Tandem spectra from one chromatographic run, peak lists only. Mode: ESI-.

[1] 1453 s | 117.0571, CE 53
```
73.030 <29>
73.564 <21>
73.733 <26>
94.547 <23>
99.927 <100>
```

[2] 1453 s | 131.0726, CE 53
```
50.596 <43>
51.506 <38>
56.487 <37>
60.173 <41>
61.684 <39>
62.320 <37>
85.067 <100>
86.941 <43>
96.695 <37>
117.783 <42>
```

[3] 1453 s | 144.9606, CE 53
```
50.141 <58>
62.757 <83>
67.394 <75>
68.512 <86>
69.183 <76>
76.449 <90>
82.224 <89>
91.342 <96>
99.922 <86>
132.482 <100>
```

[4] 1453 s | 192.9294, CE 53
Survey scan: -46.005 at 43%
```
56.102 <71>
58.499 <81>
117.918 <86>
120.128 <81>
125.193 <100>
145.168 <78>
149.557 <90>
```

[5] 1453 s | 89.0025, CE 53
```
71.014 <100>
87.009 <69>
```

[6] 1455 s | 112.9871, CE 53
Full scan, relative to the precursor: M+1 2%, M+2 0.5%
```
68.996 <100>
```

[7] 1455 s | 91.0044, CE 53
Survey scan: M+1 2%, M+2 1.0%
```
51.436 <92>
59.293 <100>
82.442 <98>
```

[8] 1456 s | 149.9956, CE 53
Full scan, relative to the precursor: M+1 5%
```
50.913 <40>
52.939 <39>
92.040 <48>
149.996 <100>
```

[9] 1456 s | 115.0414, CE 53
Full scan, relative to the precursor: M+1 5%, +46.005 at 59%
```
50.792 <66>
73.182 <100>
83.678 <92>
```

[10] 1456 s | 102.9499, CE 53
```
57.034 <53>
59.014 <98>
65.979 <52>
68.886 <44>
73.030 <100>
89.086 <55>
```

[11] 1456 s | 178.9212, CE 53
```
53.365 <55>
57.975 <100>
58.775 <69>
59.020 <66>
91.973 <62>
```

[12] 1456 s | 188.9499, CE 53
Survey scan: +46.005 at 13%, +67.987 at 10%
```
59.112 <69>
65.650 <100>
82.871 <82>
86.688 <79>
89.673 <99>
147.990 <92>
```

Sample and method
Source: Rattus norvegicus
MS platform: Thermo Q Exactive Orbitrap
Health: control (group housed)
Treatment: vehicle (saline)
Material: serum
Time: 3 weeks treatment
Sample: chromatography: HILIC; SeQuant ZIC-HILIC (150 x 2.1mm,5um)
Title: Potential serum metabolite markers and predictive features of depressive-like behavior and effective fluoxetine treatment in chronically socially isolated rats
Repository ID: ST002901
